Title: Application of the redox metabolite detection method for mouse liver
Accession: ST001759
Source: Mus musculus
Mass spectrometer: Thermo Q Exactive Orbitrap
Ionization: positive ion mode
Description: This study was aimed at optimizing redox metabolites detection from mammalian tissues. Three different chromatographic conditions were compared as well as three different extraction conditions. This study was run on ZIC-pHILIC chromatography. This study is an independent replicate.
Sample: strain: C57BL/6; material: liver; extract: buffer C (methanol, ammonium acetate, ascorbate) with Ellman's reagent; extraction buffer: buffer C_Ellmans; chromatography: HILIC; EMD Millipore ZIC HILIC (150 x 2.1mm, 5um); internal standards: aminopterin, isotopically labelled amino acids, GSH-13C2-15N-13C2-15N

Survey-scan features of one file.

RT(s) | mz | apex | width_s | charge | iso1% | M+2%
508 | 166.134 | 4.6e4 | 17 | - | - | -
508 | 471.105 | 4.3e4 | 15 | - | - | -
508 | 179.129 | 4.3e4 | 23 | - | - | -
508 | 73.076 | 4.2e4 | 24 | - | - | -
508 | 126.066 | 4.1e4 | 9 | - | - | -
508 | 207.124 | 4.0e4 | 20 | - | - | -
508 | 152.082 | 3.3e4 | 15 | - | - | -
508 | 189.123 | 3.2e4 | 11 | - | - | -
509 | 280.092 | 1.1e5 | 9 | - | - | -
509 | 256.090 | 8.4e4 | 17 | - | - | -
509 | 549.413 | 5.7e4 | 20 | - | - | -
509 | 193.095 | 5.3e4 | 9 | - | - | -
509 | 249.037 | 4.9e4 | 15 | - | - | -
509 | 316.188 | 4.5e4 | 9 | - | - | -
509 | 216.067 | 3.9e4 | 9 | - | - | -
511 | 303.068 | 1.3e5 | 15 | - | - | -
511 | 493.350 | 1.2e5 | 21 | 1 | 31 | -
511 | 230.113 | 7.7e4 | 12 | - | - | -
511 | 153.114 | 4.8e4 | 32 | - | - | -
511 | 185.053 | 4.7e4 | 8 | - | - | -
511 | 457.158 | 3.9e4 | 24 | - | - | -
511 | 416.108 | 3.6e4 | 9 | - | - | -
511 | 422.338 | 2.8e4 | 21 | - | - | -
513 | 383.116 | 2.9e5 | 12 | 1 | 15 | -
513 | 219.027 | 2.5e5 | 17 | - | - | -
513 | 202.069 | 1.8e5 | 18 | - | - | -
513 | 176.128 | 1.8e5 | 15 | - | - | -
513 | 302.070 | 1.7e5 | 30 | - | - | -
513 | 148.097 | 1.5e5 | 13 | - | - | -
513 | 250.051 | 1.5e5 | 15 | - | - | -
513 | 306.030 | 1.4e5 | 16 | - | - | -
513 | 275.135 | 1.3e5 | 15 | - | - | -
513 | 521.382 | 1.2e5 | 24 | 1 | 36 | -
513 | 181.028 | 9.0e4 | 28 | - | - | -
513 | 188.176 | 8.5e4 | 69 | - | - | -
513 | 204.098 | 8.4e4 | 15 | - | - | -
513 | 389.239 | 7.4e4 | 12 | - | - | -
513 | 463.147 | 6.9e4 | 25 | - | - | -
513 | 323.000 | 6.7e4 | 16 | - | - | -
513 | 163.071 | 6.7e4 | 17 | - | - | -
